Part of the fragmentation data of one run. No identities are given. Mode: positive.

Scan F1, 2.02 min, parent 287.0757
strong (>30%): 112.050 136.062
medium (5-30%): 95.026 110.071 112.037 119.037 137.057 185.090 234.986 239.089
weak (<5%): 110.970 111.074 125.003 128.089 130.048 145.079 168.067 173.095 173.133 183.122 229.102 246.039

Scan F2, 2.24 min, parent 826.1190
strong (>30%): 188.070 622.028
medium (5-30%): 189.072 205.096 623.029
weak (<5%): 624.027

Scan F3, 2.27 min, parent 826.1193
strong (>30%): 188.070 622.027
medium (5-30%): 189.074 205.096 623.033
weak (<5%): 146.059 206.098

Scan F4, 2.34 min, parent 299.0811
strong (>30%): 136.061
medium (5-30%): 137.064 152.056 153.045 187.108
weak (<5%): 98.062 119.036 188.113

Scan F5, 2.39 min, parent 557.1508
strong (>30%): 112.049 152.058
medium (5-30%): 86.097 104.055 143.116 155.081 157.098 161.065 169.096 170.056 184.073 187.109 188.069 203.105 205.096 215.135 217.076 226.112 270.116 276.148 309.126 312.159

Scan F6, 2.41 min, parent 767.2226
strong (>30%): 252.072 384.116
medium (5-30%): 252.022 253.075 385.121 622.038
weak (<5%): 86.094 146.120 150.059 162.058 186.083 188.106 202.082 202.123 227.103 355.065 359.153 384.070 385.058 386.115 597.151 623.023

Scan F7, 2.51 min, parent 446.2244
strong (>30%): 136.061 152.058
medium (5-30%): 84.044 86.095 98.058 102.056 135.033 143.117 153.039 153.062 159.077 169.058 187.106 188.071 196.065 201.090 201.124 214.079 215.141 216.089 229.115 262.143

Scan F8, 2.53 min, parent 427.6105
strong (>30%): 136.061 188.069 425.241
medium (5-30%): 112.050 116.061 116.073 144.066 147.078 161.057 173.130 213.082 213.122 215.141 216.090 217.080 217.115 223.101 231.094 232.058 244.131 255.161 267.135

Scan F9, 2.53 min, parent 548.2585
strong (>30%): 159.076 159.113 183.111 187.105 201.124
medium (5-30%): 134.048 136.060 141.067 173.090 184.101 185.054 185.087 187.074 188.071 188.112 202.124 213.088 213.125 217.081 227.131 229.115 316.148

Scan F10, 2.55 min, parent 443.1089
strong (>30%): 136.062 152.056
medium (5-30%): 137.063 141.102 153.059 169.135 187.109 215.133 216.086 217.084 217.110 231.097
weak (<5%): 116.072 169.061 173.131 185.092 189.077 229.117 229.146 231.065 244.094 258.112

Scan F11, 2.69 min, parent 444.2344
strong (>30%): 201.106 215.133
medium (5-30%): 116.073 129.102 159.074 171.105 183.069 186.070 187.098 200.110 204.120 213.080 216.082 217.072 217.114 227.093 228.120 229.115 231.095 244.091 258.109 259.089

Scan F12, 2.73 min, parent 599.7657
strong (>30%): 136.074 203.066 348.117 366.129
medium (5-30%): 137.073 175.073 185.057 188.070 203.105 213.127 234.141 235.145 263.140 310.170 316.113 320.123 349.125 407.231 408.229 433.235 437.195 465.195

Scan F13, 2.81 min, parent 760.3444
strong (>30%): 249.109 326.169 454.227 760.336
medium (5-30%): 86.096 129.102 185.089 187.106 204.085 213.086 230.148 231.094 245.108 250.112 301.125 377.194 378.212 413.169 478.249 510.227 645.299 758.405

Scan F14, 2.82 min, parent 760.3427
strong (>30%): 213.091 249.108 326.173 454.233 760.349
medium (5-30%): 86.104 129.106 148.064 185.094 186.101 187.112 227.110 229.159 230.139 339.208 343.197 377.206 378.211 478.243 479.256 757.387 758.384

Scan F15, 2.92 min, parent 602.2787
strong (>30%): 229.154
medium (5-30%): 155.083 172.070 173.055 183.149 185.091 187.107 197.129 201.086 212.100 213.091 213.120 230.155 240.174 242.076 245.083 286.172 299.103 316.115 356.116 374.131 387.158

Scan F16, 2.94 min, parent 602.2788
strong (>30%): 229.155
medium (5-30%): 145.064 155.082 156.081 159.110 173.090 185.097 201.081 201.123 212.102 215.142 230.157 244.117 245.079 246.089 258.113 271.109 272.161 286.180 310.177 327.160 442.182

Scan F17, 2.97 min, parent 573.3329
strong (>30%): 158.092 175.118 185.089 215.133 259.140 573.331
medium (5-30%): 86.091 110.072 171.115 185.125 185.164 189.086 199.071 201.121 203.101 212.102 226.081 227.104 229.125 244.165 270.180 298.176

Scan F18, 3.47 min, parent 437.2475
strong (>30%): 110.071 156.077 235.117 253.130
medium (5-30%): 86.094 116.069 120.081 129.101 140.070 141.102 147.114 157.133 168.066 169.098 182.080 183.148 203.100 211.143 231.095 236.119 244.165 325.197

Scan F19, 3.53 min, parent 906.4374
strong (>30%): 416.174 656.295 674.305 787.387 906.439
medium (5-30%): 201.124 215.136 231.098 362.189 385.134 401.204 426.192 509.235 520.266 527.253 545.247 587.261 635.284 638.286 706.332 769.377 788.384

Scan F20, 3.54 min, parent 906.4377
strong (>30%): 674.299 787.381 906.442
medium (5-30%): 129.100 147.074 201.119 204.093 233.148 243.133 327.131 344.183 403.149 444.205 474.179 516.229 520.263 527.254 545.250 656.288 657.302 769.384 770.361

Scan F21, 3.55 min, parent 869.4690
strong (>30%): 869.469
medium (5-30%): 126.056 204.096 215.141 244.131 244.166 245.183 270.107 312.176 313.176 325.186 326.183 331.154 343.165 358.210 379.137 399.204 472.204 476.279 626.315 639.382 866.441

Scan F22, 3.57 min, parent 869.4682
strong (>30%): 869.467
medium (5-30%): 126.055 136.071 189.126 204.089 211.141 212.103 228.093 245.180 246.185 297.191 325.191 326.139 341.190 358.210 396.224 416.188 470.242 556.240 568.337 626.324 639.368

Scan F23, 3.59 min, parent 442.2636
strong (>30%): 110.071 141.101 156.077 186.122 199.107 215.138 221.104 229.151
medium (5-30%): 86.098 102.056 127.087 136.074 143.116 162.100 183.151 197.126 201.119 214.117 225.123 227.096 242.146 396.153

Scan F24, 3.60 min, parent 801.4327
strong (>30%): 203.099 274.142 286.176 397.207 415.214 486.254 510.290 528.298 599.337
medium (5-30%): 173.090 215.135 268.165 313.180 326.167 344.178 379.203 398.214 468.245 487.253 581.322 600.332 801.438

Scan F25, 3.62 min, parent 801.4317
strong (>30%): 203.100 397.207 415.217 468.247 486.256 528.306 599.339
medium (5-30%): 185.133 229.154 274.137 286.171 314.171 344.183 357.214 398.210 487.266 510.295 529.304 558.258 581.322 600.342 801.435

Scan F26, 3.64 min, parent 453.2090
strong (>30%): 120.080 177.102 205.096
medium (5-30%): 110.071 121.083 129.102 175.119 178.105 255.143 256.146 272.169 288.081 326.181 343.207 344.208
weak (<5%): 147.113 159.081 173.053 201.119 206.098 215.141 276.136

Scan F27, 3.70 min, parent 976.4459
strong (>30%): 976.445
medium (5-30%): 343.208 458.234 973.492 974.512
weak (<5%): 158.091 185.090 231.106 243.133 245.184 258.147 272.171 320.173 326.177 331.222 344.211 405.247 429.232 459.232 473.205 691.383 959.424

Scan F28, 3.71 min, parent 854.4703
strong (>30%): 538.259 555.291 651.345 668.374 669.374
medium (5-30%): 187.109 228.135 229.156 341.226 427.234 442.206 443.231 515.265 527.293 539.262 556.298 610.284 623.349 634.330 640.373 652.336 670.373

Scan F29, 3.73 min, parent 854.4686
strong (>30%): 538.264 555.285 651.347 668.373 669.376
medium (5-30%): 228.132 328.162 341.219 425.176 427.232 442.203 510.266 523.284 527.295 539.261 556.280 623.360 640.380 650.354 652.350 670.379 854.475

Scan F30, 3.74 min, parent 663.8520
strong (>30%): 187.105 225.120 242.148 272.171 373.217
medium (5-30%): 131.115 187.068 244.124 371.191 374.223 389.191 402.176 486.247 486.296 500.233 585.344 660.285 660.344 661.307 661.345 662.326 663.859

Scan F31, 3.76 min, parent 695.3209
strong (>30%): 156.074 203.100 242.108 260.122 345.211 373.209 413.160 472.276 515.287 692.368 693.361
medium (5-30%): 201.120 215.138 257.119 272.152 315.165 342.132 346.209 386.242 414.233 444.275 672.291

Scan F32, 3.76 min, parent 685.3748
strong (>30%): 147.074 155.082 200.102 213.120 217.131 229.152 314.149 328.164 425.182 472.243 538.258 555.287 651.337 668.367 682.355 683.348
medium (5-30%): 212.103 215.140 346.208 470.261 574.321 623.352

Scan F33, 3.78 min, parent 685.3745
strong (>30%): 86.098 187.107 200.101 215.138 314.138 328.161 388.183 425.176 428.222 442.203 452.253 457.245 471.260 472.236 538.255 555.285 556.293 668.368 669.371 683.338 683.401
medium (5-30%): 527.289

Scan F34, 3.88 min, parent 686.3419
strong (>30%): 229.154
medium (5-30%): 169.096 187.104 201.124 203.103 215.137 230.156 242.117 244.130 260.124 330.196 345.211 358.160 373.207 413.225 441.189 459.204 472.278 683.388 684.365 684.418 686.339

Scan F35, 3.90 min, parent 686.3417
strong (>30%): 229.153
medium (5-30%): 187.101 203.103 215.141 230.157 231.098 243.126 260.127 279.126 327.208 330.198 345.206 358.156 373.209 459.210 472.263 473.175 565.370 669.344 683.315 684.352 684.408

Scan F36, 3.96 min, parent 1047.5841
strong (>30%): 462.260 480.279 481.277 498.294
medium (5-30%): 337.250 450.269 463.280 478.251 480.214 482.281 494.267 496.263 497.265 498.246 514.285 516.310 532.297 536.314 538.273 539.281
weak (<5%): 542.264 544.362

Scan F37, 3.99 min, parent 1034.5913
strong (>30%): 480.275 481.279
medium (5-30%): 462.265 463.268 482.277 498.286 499.289 516.296 1031.585
weak (<5%): 126.021 464.265 483.276 500.289 517.298 1032.587

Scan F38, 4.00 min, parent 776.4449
strong (>30%): 480.276 481.280
medium (5-30%): 126.022 462.266 463.268 482.277 498.287 499.289 516.297
weak (<5%): 337.251 355.262 464.267 483.278 500.293 517.303

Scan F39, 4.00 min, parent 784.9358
strong (>30%): 480.277 481.280 498.290 538.276
medium (5-30%): 337.252 462.258 463.274 482.274 500.287 516.284 516.316 517.298 520.272 533.282 539.285 540.281
weak (<5%): 464.280 502.254 527.747 533.327 535.305 536.239

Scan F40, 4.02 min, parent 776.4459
strong (>30%): 480.277 481.280
medium (5-30%): 462.266 463.270 482.280 498.287 499.292 516.300
weak (<5%): 126.022 337.251 355.262 483.279 500.292 517.304

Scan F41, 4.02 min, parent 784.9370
strong (>30%): 480.278 481.279 538.281
medium (5-30%): 126.023 462.265 482.283 498.288 499.286 516.300 533.268 539.281 540.270
weak (<5%): 126.009 355.267 462.197 463.265 480.189 502.253 517.308 520.274 533.310 536.263

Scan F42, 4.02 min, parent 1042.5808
strong (>30%): 480.279 498.290 516.299 538.279 1031.590 1032.581
medium (5-30%): 462.263 481.201 481.232 481.280 482.282 499.307 500.294 501.299 517.303 529.328 533.306 536.265 538.235 539.287 1033.601 1034.597

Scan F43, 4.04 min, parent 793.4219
strong (>30%): 462.268 480.279 481.279
medium (5-30%): 126.021 337.256 355.257 463.265 464.254 482.266 482.296 498.283 499.292 516.315 532.238 532.293 535.322 538.278 548.306 554.271 558.352 559.363 560.367

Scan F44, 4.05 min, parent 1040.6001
strong (>30%): 480.274 516.297 538.277 1031.585
medium (5-30%): 462.267 481.278 482.269 484.290 498.286 499.289 500.285 517.299 527.312 539.268 1013.576 1032.611 1033.598 1034.592
weak (<5%): 483.279 498.238 529.322 783.899

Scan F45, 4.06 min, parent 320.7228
strong (>30%): 147.112 244.166
medium (5-30%): 84.079 86.097 123.095 129.068 129.098 130.072 130.091 142.095 143.114 148.114 156.078 183.117 183.150 185.161 186.122 199.996 213.158 223.151 226.149 245.157

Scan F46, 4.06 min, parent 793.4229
strong (>30%): 480.277
medium (5-30%): 126.022 216.138 277.153 279.166 279.209 337.250 462.259 463.263 481.272 481.291 482.280 483.278 498.289 517.297 538.276 555.312 555.370
weak (<5%): 143.115 275.194 464.264 559.372

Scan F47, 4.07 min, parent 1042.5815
strong (>30%): 480.276 481.279 516.294 538.279 1031.580 1032.597
medium (5-30%): 355.259 462.269 482.273 498.290 499.291 517.299 518.296 528.273 529.319 533.322 539.294 540.292 788.325 1032.535 1033.597 1034.572

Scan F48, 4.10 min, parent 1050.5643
strong (>30%): 480.273 1031.589
medium (5-30%): 462.278 463.273 481.238 481.281 482.278 496.275 498.287 514.269 515.274 516.300 532.303 533.303 538.286 539.282 550.336 793.878 882.152 1032.584 1033.577 1047.603

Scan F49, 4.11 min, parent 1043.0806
strong (>30%): 480.274 481.278 1031.591
medium (5-30%): 462.273 463.262 481.225 482.278 483.282 498.287 499.260 514.283 516.296 517.300 532.298 533.340 538.277 539.290 995.564 1032.592 1033.581
weak (<5%): 213.126 1034.596

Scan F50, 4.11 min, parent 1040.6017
strong (>30%): 480.277 1031.585 1032.599
medium (5-30%): 462.257 481.277 482.273 483.276 498.286 516.196 516.294 517.303 518.304 527.350 533.325 533.354 534.319 538.281 539.285 784.455 1033.593 1034.593 1037.595

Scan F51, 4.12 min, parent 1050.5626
strong (>30%): 480.276 1031.594
medium (5-30%): 126.021 463.272 481.281 482.267 497.283 497.774 498.288 499.289 500.289 514.279 515.281 516.293 517.301 518.255 538.233 538.282 556.329 806.400 1032.574 1047.614

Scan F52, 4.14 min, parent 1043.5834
strong (>30%): 480.276 481.276 1031.581 1032.589
medium (5-30%): 462.268 482.281 483.282 498.284 499.292 500.284 514.287 516.301 517.304 534.327 535.287 538.276 540.272 794.433 1033.616 1034.602
weak (<5%): 539.300 680.051

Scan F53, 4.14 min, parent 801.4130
strong (>30%): 462.266 480.274 481.277
medium (5-30%): 126.025 159.120 232.088 307.121 355.253 463.270 482.267 498.275 516.309 540.225 542.317 545.319 573.349 685.317 794.381
weak (<5%): 500.271 540.277 563.340 569.350

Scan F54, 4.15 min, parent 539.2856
strong (>30%): 148.003 502.259
medium (5-30%): 126.022 128.016 129.100 217.118 229.150 337.251 395.253 462.262 484.244 503.250 520.276 521.280 539.285
weak (<5%): 149.996 213.086 217.053 217.087 230.158 412.283 413.260

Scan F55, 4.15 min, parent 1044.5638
strong (>30%): 480.277 498.282 1031.595
medium (5-30%): 336.108 462.262 463.272 481.283 482.274 483.260 499.290 516.294 517.299 524.288 532.293 538.275 539.273 542.348 787.421 792.369 1028.412 1032.605 1033.605

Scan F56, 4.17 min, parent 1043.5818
strong (>30%): 480.278 481.280 498.285 516.297 1031.586
medium (5-30%): 462.270 463.261 480.196 482.288 499.285 500.275 517.298 518.312 532.295 533.286 537.273 538.275 546.327 1032.600 1033.583 1033.634 1034.563

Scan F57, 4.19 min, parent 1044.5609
strong (>30%): 480.275 481.276 516.298 1031.574
medium (5-30%): 462.270 463.272 479.266 482.287 496.285 498.282 499.310 518.282 532.284 533.275 533.312 534.334 535.333 538.270 539.282 1032.591 1033.567 1033.630

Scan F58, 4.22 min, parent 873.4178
strong (>30%): 388.096 501.181 572.217 643.254
medium (5-30%): 86.095 231.060 256.162 273.070 373.242 389.104 455.175 473.184 480.276 502.181 503.187 573.219 574.226 644.258 756.337
weak (<5%): 231.168 474.190 645.263

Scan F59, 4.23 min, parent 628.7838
strong (>30%): 199.070 216.096 522.274
medium (5-30%): 101.068 105.067 120.078 147.109 148.000 173.126 188.104 199.146 200.136 201.126 217.099 229.124 229.148 278.148 345.132 460.245 463.269 480.266 523.278

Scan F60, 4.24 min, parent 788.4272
strong (>30%): 419.225 480.276 496.278 517.276 788.427
medium (5-30%): 211.143 272.157 273.171 337.251 462.269 463.261 478.270 481.276 482.278 489.235 489.279 500.250 514.288 518.280 529.255 540.303 572.212

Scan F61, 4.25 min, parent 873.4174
strong (>30%): 388.098 480.283 501.177 572.216 643.256
medium (5-30%): 185.131 187.107 190.055 201.126 215.139 231.171 256.152 316.148 342.192 361.202 462.271 473.200 483.169 496.264 502.183 573.213 644.256

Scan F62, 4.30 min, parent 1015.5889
strong (>30%): 462.265 463.268 480.276 498.285 516.295
medium (5-30%): 337.251 464.277 465.282 478.261 481.279 482.281 496.270 499.288 500.292 514.281 517.299
weak (<5%): 338.249 460.253 479.261 497.272 518.293 1015.586

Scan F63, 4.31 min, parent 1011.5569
strong (>30%): 462.264 480.275 498.285 516.295
medium (5-30%): 337.249 463.271 464.278 478.263 481.278 496.267 499.287 517.297
weak (<5%): 338.257 460.248 465.282 479.260 482.290 497.274 500.286 514.281

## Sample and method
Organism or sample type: Mus musculus
Instrument: maXis
Preparation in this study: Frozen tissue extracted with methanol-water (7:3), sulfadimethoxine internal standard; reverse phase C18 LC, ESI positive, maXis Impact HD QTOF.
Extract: methanol-water (7:3)
Treatment: gavage of phenylalanocholic, leucocholic and tyrosocholic acid mix
Health: healthy
Method: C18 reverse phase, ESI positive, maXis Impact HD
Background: antibiotic treated (ampicillin, vancomycin, neomycin, metronidazole)
Material: jejunum
Dataset: Antibiotic Mice All Tissue
Keywords: Antibiotics, Bile Acids, Mice tissue
